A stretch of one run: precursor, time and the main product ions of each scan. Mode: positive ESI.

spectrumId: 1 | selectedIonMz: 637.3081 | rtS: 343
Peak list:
m=617.2872 h=23
m=512.2125 h=32
m=510.2260 h=11
m=492.2065 h=12
m=389.1405 h=16
m=388.1330 h=18
m=387.1288 h=33
m=349.1321 h=9
m=347.1344 h=43
m=336.1413 h=22
m=335.1338 h=100
m=313.1520 h=21
m=225.0711 h=11
m=224.0674 h=40
$$$$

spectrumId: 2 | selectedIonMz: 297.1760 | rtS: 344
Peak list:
m=285.1593 h=12
m=271.1432 h=16
m=181.1055 h=18
m=180.1015 h=100
m=167.0896 h=21
m=166.0853 h=93
m=164.0700 h=29
m=154.0755 h=96
m=136.0740 h=14
m=132.0786 h=15
m=131.0726 h=93
m=126.0905 h=55
m=125.0829 h=59
m=110.0599 h=19
$$$$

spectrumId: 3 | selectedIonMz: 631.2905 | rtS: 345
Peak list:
m=631.2819 h=100
m=509.2180 h=14
m=508.2122 h=28
m=506.1955 h=17
m=452.1844 h=10
m=401.1409 h=7
m=377.1421 h=12
m=366.1404 h=9
m=365.1383 h=86
m=348.1302 h=16
m=347.1292 h=72
m=329.1174 h=36
m=303.1744 h=11
m=180.1014 h=19
$$$$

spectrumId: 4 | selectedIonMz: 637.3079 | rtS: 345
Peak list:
m=618.2960 h=21
m=617.2946 h=30
m=512.2139 h=35
m=492.2098 h=10
m=388.1305 h=11
m=387.1279 h=54
m=353.1502 h=11
m=348.1361 h=17
m=347.1338 h=64
m=336.1360 h=29
m=335.1366 h=100
m=313.1495 h=38
m=224.0658 h=48
m=180.1008 h=18
$$$$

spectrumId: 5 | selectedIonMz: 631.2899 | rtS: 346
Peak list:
m=631.2806 h=100
m=508.2117 h=32
m=506.1945 h=19
m=452.1892 h=16
m=400.1337 h=9
m=377.1389 h=7
m=366.1418 h=11
m=365.1392 h=73
m=359.1304 h=13
m=348.1291 h=15
m=347.1291 h=65
m=341.1164 h=14
m=330.1215 h=8
m=329.1187 h=35
$$$$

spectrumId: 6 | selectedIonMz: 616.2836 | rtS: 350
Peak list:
m=558.0108 h=33
m=540.0078 h=35
m=511.2021 h=50
m=494.1914 h=28
m=493.1996 h=59
m=431.2479 h=69
m=414.2469 h=34
m=413.2355 h=100
m=396.2269 h=28
m=395.2270 h=96
m=213.9683 h=25
m=195.9538 h=26
m=177.9466 h=30
m=154.9330 h=37
$$$$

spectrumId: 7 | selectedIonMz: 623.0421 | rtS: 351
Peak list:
m=558.0157 h=30
m=541.0125 h=10
m=540.0078 h=100
m=478.9857 h=5
m=477.9888 h=35
m=475.9929 h=20
m=457.9785 h=5
m=455.9862 h=16
m=415.9715 h=11
m=413.9774 h=11
m=395.9660 h=5
m=393.9697 h=18
m=351.9594 h=7
m=331.9540 h=6
$$$$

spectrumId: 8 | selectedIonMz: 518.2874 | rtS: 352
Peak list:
m=515.3688 h=4
m=467.2641 h=7
m=459.9457 h=4
m=450.2623 h=10
m=449.2571 h=42
m=433.2464 h=6
m=432.2540 h=26
m=431.2480 h=100
m=415.2441 h=7
m=414.2436 h=22
m=413.2355 h=67
m=395.2266 h=24
m=262.2520 h=3
m=121.1000 h=4
$$$$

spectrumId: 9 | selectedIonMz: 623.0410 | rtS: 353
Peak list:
m=623.0330 h=97
m=559.0195 h=6
m=558.0173 h=35
m=541.0050 h=6
m=540.0058 h=100
m=477.9912 h=40
m=475.9910 h=25
m=457.9825 h=6
m=455.9867 h=17
m=415.9725 h=11
m=413.9799 h=10
m=393.9709 h=16
m=351.9581 h=9
m=331.9527 h=10
$$$$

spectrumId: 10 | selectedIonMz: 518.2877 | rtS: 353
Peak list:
m=515.3652 h=6
m=495.2538 h=6
m=492.3022 h=5
m=467.2696 h=16
m=450.2603 h=18
m=449.2577 h=59
m=433.2469 h=11
m=432.2492 h=39
m=431.2473 h=100
m=417.2323 h=5
m=414.2395 h=34
m=413.2336 h=59
m=396.2273 h=11
m=395.2265 h=12
$$$$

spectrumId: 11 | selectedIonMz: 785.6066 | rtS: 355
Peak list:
m=598.1199 h=4
m=380.0818 h=4
m=376.2960 h=5
m=375.2947 h=15
m=359.2960 h=4
m=358.2859 h=35
m=357.2773 h=100
m=340.2793 h=8
m=339.2671 h=14
m=195.1354 h=5
m=193.1197 h=5
$$$$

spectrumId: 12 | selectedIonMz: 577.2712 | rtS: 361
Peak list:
m=531.2264 h=6
m=515.2205 h=7
m=514.2233 h=19
m=513.2195 h=90
m=497.2108 h=8
m=496.2114 h=22
m=495.2090 h=100
m=434.2673 h=8
m=433.2620 h=40
m=416.2545 h=12
m=415.2527 h=60
m=398.2430 h=10
m=397.2440 h=37
m=149.1311 h=8
$$$$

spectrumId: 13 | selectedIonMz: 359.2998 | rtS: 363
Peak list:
m=359.3016 h=7
m=300.2246 h=9
m=175.1471 h=6
m=149.1311 h=16
m=144.1003 h=14
m=135.1160 h=12
m=121.1018 h=9
m=109.1017 h=24
m=107.0852 h=6
m=95.0844 h=12
m=93.0703 h=13
m=86.0324 h=8
m=85.0286 h=100
m=81.0708 h=8
$$$$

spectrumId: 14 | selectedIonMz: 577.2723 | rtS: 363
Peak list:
m=531.2299 h=7
m=515.2227 h=10
m=514.2241 h=27
m=513.2183 h=90
m=497.2118 h=13
m=496.2129 h=27
m=495.2095 h=100
m=434.2641 h=8
m=433.2631 h=28
m=416.2560 h=16
m=415.2505 h=63
m=398.2444 h=11
m=397.2413 h=33
m=136.9201 h=6
$$$$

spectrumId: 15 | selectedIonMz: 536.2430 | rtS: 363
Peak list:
m=514.2187 h=11
m=513.2155 h=37
m=496.2114 h=16
m=495.2111 h=51
m=451.2672 h=12
m=434.2653 h=26
m=433.2612 h=49
m=416.2553 h=27
m=415.2515 h=100
m=398.2401 h=13
m=397.2415 h=71
m=287.1283 h=9
m=136.9208 h=16
m=95.0851 h=13
$$$$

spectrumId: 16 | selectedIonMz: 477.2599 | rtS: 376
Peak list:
m=468.2749 h=9
m=467.2676 h=31
m=450.2605 h=25
m=449.2567 h=88
m=437.2581 h=10
m=432.2519 h=35
m=431.2478 h=100
m=419.2491 h=9
m=416.2851 h=12
m=415.2852 h=34
m=414.2358 h=22
m=413.2371 h=74
m=396.2255 h=11
m=395.2226 h=38
$$$$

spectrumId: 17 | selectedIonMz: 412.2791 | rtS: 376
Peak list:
m=395.2244 h=7
m=358.2798 h=17
m=357.2788 h=100
m=339.2719 h=6
m=243.2094 h=5
m=221.1547 h=6
m=215.1785 h=6
m=175.1491 h=5
m=163.1485 h=5
m=149.1313 h=5
m=147.1151 h=5
m=135.1154 h=4
m=133.1006 h=7
m=109.1028 h=5
$$$$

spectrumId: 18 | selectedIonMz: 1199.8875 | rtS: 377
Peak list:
m=810.5838 h=2
m=809.5810 h=15
m=808.5762 h=56
m=807.5746 h=100
m=608.9195 h=2
m=434.2971 h=4
m=433.2932 h=13
m=417.2883 h=5
m=416.2853 h=21
m=415.2823 h=84
$$$$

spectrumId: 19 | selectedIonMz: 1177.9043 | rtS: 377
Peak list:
m=788.5992 h=4
m=787.6019 h=15
m=786.5941 h=54
m=785.5919 h=100
m=769.5906 h=3
m=768.5898 h=6
m=767.5814 h=10
m=394.3024 h=2
m=393.2991 h=7
m=376.2938 h=10
m=375.2903 h=40
m=359.2853 h=3
m=358.2816 h=18
m=357.2796 h=84
$$$$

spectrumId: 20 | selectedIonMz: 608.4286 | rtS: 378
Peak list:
m=599.9175 h=4
m=590.9107 h=3
m=467.2695 h=4
m=449.2555 h=6
m=431.2429 h=3
m=421.2747 h=5
m=412.2675 h=6
m=403.2665 h=4
m=394.7633 h=3
m=359.2860 h=3
m=358.2821 h=21
m=357.2780 h=100
m=339.2692 h=4
m=221.1492 h=3
$$$$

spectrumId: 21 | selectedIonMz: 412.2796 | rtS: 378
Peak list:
m=396.2291 h=6
m=395.2256 h=7
m=358.2811 h=26
m=357.2789 h=100
m=275.2024 h=7
m=261.1844 h=8
m=247.1656 h=10
m=243.2114 h=5
m=221.1530 h=10
m=215.1795 h=13
m=195.1375 h=5
m=161.1311 h=7
m=159.1194 h=7
m=95.0853 h=7
$$$$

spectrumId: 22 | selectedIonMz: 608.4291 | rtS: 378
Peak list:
m=599.9113 h=8
m=599.4233 h=6
m=590.4243 h=7
m=467.2643 h=7
m=449.2538 h=5
m=431.2480 h=5
m=421.7769 h=4
m=412.7724 h=7
m=412.2781 h=12
m=359.2859 h=4
m=358.2829 h=19
m=357.2787 h=100
m=339.2701 h=5
m=161.1319 h=4
$$$$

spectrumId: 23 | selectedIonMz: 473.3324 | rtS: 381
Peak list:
m=465.2496 h=27
m=448.2497 h=38
m=447.2415 h=100
m=431.2472 h=21
m=430.2288 h=21
m=429.2314 h=47
m=397.6891 h=15
m=353.3696 h=15
m=187.1115 h=16
$$$$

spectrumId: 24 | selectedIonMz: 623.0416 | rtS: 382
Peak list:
m=623.0325 h=100
m=558.0143 h=28
m=541.0101 h=13
m=540.0061 h=93
m=477.9922 h=31
m=475.9930 h=17
m=457.9813 h=6
m=455.9866 h=18
m=415.9737 h=9
m=413.9766 h=11
m=393.9715 h=13
m=353.9576 h=5
m=351.9592 h=7
m=331.9532 h=9
$$$$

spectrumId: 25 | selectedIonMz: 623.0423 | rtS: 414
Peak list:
m=559.0194 h=5
m=558.0168 h=33
m=542.0132 h=5
m=541.0078 h=12
m=540.0052 h=100
m=478.9953 h=7
m=477.9887 h=28
m=475.9931 h=17
m=457.9806 h=6
m=455.9881 h=15
m=415.9710 h=10
m=413.9764 h=12
m=393.9687 h=20
m=333.9531 h=6
$$$$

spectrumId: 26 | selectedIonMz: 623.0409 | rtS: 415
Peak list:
m=623.0320 h=100
m=559.0239 h=4
m=558.0178 h=29
m=541.0090 h=16
m=540.0071 h=92
m=477.9898 h=31
m=475.9949 h=19
m=455.9962 h=11
m=415.9747 h=11
m=413.9756 h=13
m=393.9715 h=13
m=331.9540 h=13
m=289.9409 h=7
m=269.9387 h=5
$$$$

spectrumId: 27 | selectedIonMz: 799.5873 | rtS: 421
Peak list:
m=763.5573 h=3
m=746.5449 h=4
m=745.5410 h=7
m=728.5347 h=5
m=727.5252 h=9
m=374.2725 h=7
m=373.2722 h=17
m=357.2715 h=4
m=356.2646 h=27
m=355.2621 h=100
m=353.2466 h=8
m=337.2546 h=9
m=319.2350 h=3
m=247.1684 h=4
$$$$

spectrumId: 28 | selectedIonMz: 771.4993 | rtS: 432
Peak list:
m=248.2066 h=100
$$$$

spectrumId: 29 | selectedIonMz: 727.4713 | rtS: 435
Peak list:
m=727.4631 h=100
m=667.5712 h=5
$$$$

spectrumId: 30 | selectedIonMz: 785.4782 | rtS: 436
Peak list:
m=785.4695 h=100
m=782.5284 h=9
m=781.5339 h=7
m=618.0945 h=5
m=178.8912 h=5
$$$$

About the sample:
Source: Homo sapiens
Acquired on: maXis
Preparation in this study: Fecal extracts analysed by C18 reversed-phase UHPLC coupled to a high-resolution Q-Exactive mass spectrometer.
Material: feces
Clinical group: Crohn's disease
Data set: IBD Severity Part 2 Human Samples
